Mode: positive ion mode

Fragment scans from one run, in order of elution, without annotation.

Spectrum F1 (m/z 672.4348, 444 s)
mz,intensity
89.0579,3
133.0827,1
166.0879,1
177.1113,1
188.1043,1
221.1369,1
254.1406,1
276.1526,1
298.6755,1
300.2217,1
366.2671,1
377.2161,1
549.3207,1
549.8286,1
661.4467,2
661.9475,1
668.9010,1
669.4421,1
669.9578,9
670.4584,9
670.5327,1
672.4340,100

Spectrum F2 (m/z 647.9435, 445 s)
mz,intensity
89.0596,22
133.0845,29
144.0782,5
155.0991,6
177.1111,20
184.0709,9
199.1204,6
217.1049,8
221.1401,7
232.1272,7
243.1515,10
276.1570,7
298.1714,7
313.3108,9
322.2426,6
527.2969,5
639.4289,20
639.9357,23
640.4288,15
645.4147,7
645.4564,8
647.9424,100

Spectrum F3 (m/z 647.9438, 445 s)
mz,intensity
89.0583,18
133.0853,23
141.0889,9
144.0788,11
167.0711,6
177.1099,17
184.0711,14
221.1366,6
298.1683,8
333.1944,7
344.2568,8
377.2149,13
618.4159,13
636.9600,6
639.4382,29
639.9344,23
640.4313,12
645.4324,24
646.0374,6
646.3926,12
646.4411,17
647.9470,100

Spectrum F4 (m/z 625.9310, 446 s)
mz,intensity
89.0587,6
133.0841,7
177.1104,6
227.9216,4
245.9383,4
246.9207,4
285.9511,6
287.9472,6
289.9436,6
329.9554,5
331.9487,5
393.9684,5
475.9919,5
540.0033,8
541.0125,7
617.4163,7
617.9186,6
622.0290,57
623.0315,100
624.0339,23
625.9306,17

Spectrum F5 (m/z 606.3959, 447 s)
mz,intensity
89.0596,2
133.0843,3
144.0757,1
166.0891,1
177.1106,3
210.1124,1
221.1376,1
254.1416,1
276.1572,1
322.2433,1
366.2678,1
388.2881,1
483.2792,1
595.4039,3
595.9056,4
596.4088,1
603.3810,1
603.9190,7
604.4191,7
606.3956,100

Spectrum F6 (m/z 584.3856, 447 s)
mz,intensity
89.0599,6
124.0782,1
131.0685,1
133.0853,5
155.1013,2
177.1108,5
188.1022,1
199.1244,2
210.1224,1
221.1391,2
232.1272,1
243.1517,1
265.1619,1
313.3150,1
333.1941,1
461.2680,1
573.3890,2
573.8962,2
581.3702,1
581.9039,4
582.4087,4
584.3830,100

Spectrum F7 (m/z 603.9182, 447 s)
mz,intensity
89.0598,28
133.0841,30
144.0749,23
177.1104,23
188.1007,15
210.1176,20
232.1304,9
254.1445,11
276.1589,13
322.7445,8
344.2504,8
366.2697,12
461.2657,8
483.2781,13
592.9326,12
595.4044,59
595.9091,38
596.4015,11
596.9058,11
601.4444,11
602.3591,11
603.9160,100

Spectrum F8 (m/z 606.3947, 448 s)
mz,intensity
89.0573,2
133.0866,2
144.0770,1
166.0916,2
177.1137,2
178.1253,1
188.1024,1
232.1229,1
322.2418,1
322.7579,1
413.2920,1
461.2654,1
483.7863,1
573.8966,1
595.4011,3
595.9078,2
596.4104,2
603.3918,1
603.9205,5
604.4195,3
604.5162,1
606.3956,100

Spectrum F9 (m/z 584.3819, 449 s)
mz,intensity
85.0999,1
89.0597,2
133.0850,3
166.0913,3
177.1125,2
188.1031,1
210.1139,2
254.1420,1
276.1530,1
322.7459,1
333.1861,1
377.2148,1
461.2628,1
461.7708,1
551.3798,2
573.4034,2
573.8872,2
574.3872,1
581.4127,1
581.9043,4
582.4050,4
584.3823,100

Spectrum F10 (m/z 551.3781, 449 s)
mz,intensity
89.0588,100
95.0859,16
99.1175,16
133.0851,45
135.1004,13
144.0743,26
166.0925,25
177.1069,19
188.0985,23
210.1153,34
221.1330,15
232.1302,41
254.1428,18
333.1906,18
357.3408,13
439.2612,26
439.7550,26
441.3508,14
540.9218,13
548.3494,51
549.3344,22
549.4017,35

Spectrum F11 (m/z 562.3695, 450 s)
mz,intensity
85.1010,1
89.0586,1
133.0850,2
144.0751,1
166.0886,1
177.1131,1
188.1071,1
210.1118,2
221.1395,1
232.1270,2
243.1533,1
254.1400,1
276.1582,1
357.3326,1
439.2516,1
551.3802,3
551.8787,2
552.3779,1
559.3580,1
559.8890,4
560.3906,4
562.3690,100

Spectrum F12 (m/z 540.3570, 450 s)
mz,intensity
85.1019,1
89.0597,4
124.0799,1
133.0845,4
155.0973,1
166.0897,1
177.1122,3
188.1021,2
199.1267,1
210.1174,1
221.1396,2
232.1280,1
254.1449,1
417.2375,2
417.7442,1
529.3644,3
529.8640,2
530.3729,2
537.3466,1
537.8762,2
538.3851,1
540.3564,100

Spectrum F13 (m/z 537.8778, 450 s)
mz,intensity
85.1011,13
89.0580,48
133.0853,100
155.0973,13
166.0917,27
177.1110,31
188.1006,17
199.1258,22
210.1166,23
232.1308,18
322.2390,20
344.2551,15
366.7688,12
417.2411,47
417.7428,18
421.2260,13
526.8897,16
529.3643,55
529.8618,25
530.3701,21
536.3578,21
537.8735,39

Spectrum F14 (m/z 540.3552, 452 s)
mz,intensity
89.0587,5
146.0928,2
147.0766,2
163.1532,2
181.0913,2
193.1223,2
210.1167,2
278.1956,2
391.1907,2
417.2429,4
417.7408,4
497.3247,2
523.3740,2
525.2615,2
525.2913,2
529.3657,6
530.3679,3
537.3381,4
537.8832,6
538.0014,2
538.3795,2
540.3547,100

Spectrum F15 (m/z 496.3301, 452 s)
mz,intensity
80.0529,1
85.1000,1
89.0580,3
124.0802,1
133.0857,5
155.0967,1
177.1046,1
188.1026,2
199.1210,1
210.1156,2
221.1346,1
232.1265,1
322.2436,1
373.2184,2
373.7140,1
381.2756,1
485.3384,3
485.8421,2
493.3231,3
494.3344,1
494.3618,1
496.3299,100

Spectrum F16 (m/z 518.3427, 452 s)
mz,intensity
85.0988,2
89.0597,4
133.0846,3
166.0891,2
209.0785,2
210.1152,3
245.1307,2
313.2762,3
323.2636,2
395.2206,2
395.7269,2
457.3489,2
477.3280,3
481.3434,2
505.0069,2
507.3508,4
508.3599,2
515.3324,3
515.3622,2
515.8692,3
516.3666,2
518.3425,100

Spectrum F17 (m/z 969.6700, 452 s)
mz,intensity
89.0585,1
467.3510,1
515.3299,1
523.3593,4
524.3743,1
965.6516,1
965.7224,3
966.7145,1
967.6423,1
967.7260,1
969.6708,100

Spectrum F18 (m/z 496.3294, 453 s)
mz,intensity
89.0596,4
123.0793,1
133.0850,4
166.0932,2
177.1096,2
188.1031,2
210.1142,2
232.1366,1
243.1193,1
254.1400,2
276.1563,1
313.2702,2
373.2111,2
373.7215,1
397.2785,1
439.3060,1
485.3461,2
493.3226,4
493.8201,1
493.8593,1
494.3357,2
496.3296,100

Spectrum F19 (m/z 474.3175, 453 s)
mz,intensity
89.0595,4
102.0686,3
119.0833,2
124.0813,2
133.0849,3
144.0765,3
149.1282,1
155.0988,2
177.1116,3
188.1012,2
199.0202,1
199.1249,2
254.1490,2
351.2117,3
425.3458,2
427.3619,4
428.3572,2
453.3331,3
471.3390,4
471.8023,2
472.3209,2
474.3156,100

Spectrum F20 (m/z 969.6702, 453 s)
mz,intensity
89.0606,2
203.1768,1
227.1281,1
425.3331,1
437.6511,1
441.3327,1
465.3358,1
491.3065,1
495.3043,1
496.3527,1
517.3799,1
523.3629,12
524.3655,3
549.3536,1
965.7199,1
965.7604,1
966.6053,1
966.6849,1
967.5676,1
967.6489,1
967.7162,1
969.6722,100

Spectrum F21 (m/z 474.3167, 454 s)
mz,intensity
131.0731,1
133.0822,1
134.0914,1
159.1195,1
166.0898,2
173.1295,1
177.1083,2
188.1014,1
210.1189,1
217.1994,1
254.1404,2
351.2045,2
411.3297,1
427.3594,2
428.3521,1
430.3382,2
431.3521,1
455.3344,1
463.3168,2
471.2999,2
471.3534,2
474.3173,100

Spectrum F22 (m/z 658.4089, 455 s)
mz,intensity
89.0600,1
99.0477,2
144.0752,3
157.1027,1
159.0804,2
188.1050,2
199.0922,1
199.1207,2
245.1322,1
372.3078,2
374.2750,1
418.3404,1
483.3670,2
491.3816,1
647.3950,1
654.8763,2
655.4105,2
655.4725,3
655.9307,7
656.4316,7
656.4867,2
658.4091,100

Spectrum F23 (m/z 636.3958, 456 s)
mz,intensity
95.0889,1
133.0827,1
161.0981,1
165.0848,1
166.0924,2
188.0966,2
210.1186,2
232.1322,1
265.1630,1
330.2158,1
352.2433,1
451.3615,1
593.3834,1
603.8877,1
625.4105,3
626.9134,1
633.3935,3
633.4340,2
633.4561,3
633.9151,13
634.4154,3
636.3948,100

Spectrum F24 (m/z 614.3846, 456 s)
mz,intensity
87.0443,1
89.0605,2
133.0832,2
147.0769,1
177.1105,3
188.0989,1
227.1263,2
232.1275,2
254.1452,2
276.1573,1
317.1687,1
319.1848,1
419.2182,1
427.3611,2
569.3127,1
603.3903,5
603.8892,1
604.4045,1
611.3774,2
611.8967,5
612.4059,5
614.3832,100

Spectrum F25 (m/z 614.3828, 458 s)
mz,intensity
89.0622,2
131.0685,1
133.0831,2
166.0890,2
188.1068,1
232.1291,2
254.1414,2
276.1564,2
298.1647,1
317.1723,2
417.3389,2
427.3539,5
428.3510,3
581.9252,1
600.3574,2
603.4000,3
611.3734,1
611.4291,2
611.4454,2
611.9128,3
612.3988,9
614.3820,100

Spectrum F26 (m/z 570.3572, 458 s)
mz,intensity
89.0600,3
133.0650,1
133.0852,4
147.0795,1
155.0964,1
166.0907,2
177.1114,4
188.1030,1
199.1255,1
210.1171,1
221.1363,2
232.1267,2
254.1409,1
276.1574,1
373.3098,1
417.3403,1
559.3676,3
559.8644,2
560.3679,1
567.8802,3
568.3759,4
570.3558,100

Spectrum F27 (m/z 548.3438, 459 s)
mz,intensity
80.0580,1
89.0589,2
107.0471,1
133.0845,4
135.0781,1
144.0751,1
159.0826,1
166.0869,1
175.1103,1
177.1117,3
188.1027,1
191.1041,1
199.1231,2
210.1181,1
221.1398,1
331.1739,1
352.2395,1
537.3509,3
537.8470,2
545.8757,2
546.3665,1
548.3430,100

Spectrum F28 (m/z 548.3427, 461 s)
mz,intensity
89.0584,3
133.0847,1
135.0798,1
177.1103,2
188.1044,2
210.1153,2
219.1107,2
232.1255,1
260.1727,1
329.2884,1
330.7381,1
349.1806,1
352.2281,1
373.3206,1
399.2993,1
537.3494,2
537.8521,2
538.8473,1
545.3891,5
545.8708,2
546.3734,2
548.3424,100

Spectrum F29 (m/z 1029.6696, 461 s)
mz,intensity
89.0594,1
133.0841,1
455.3491,2
456.3599,1
1025.7229,2
1026.7264,1
1029.6687,100

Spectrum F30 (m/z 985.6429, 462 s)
mz,intensity
133.0854,1
981.6917,2
982.6829,1
985.6428,100
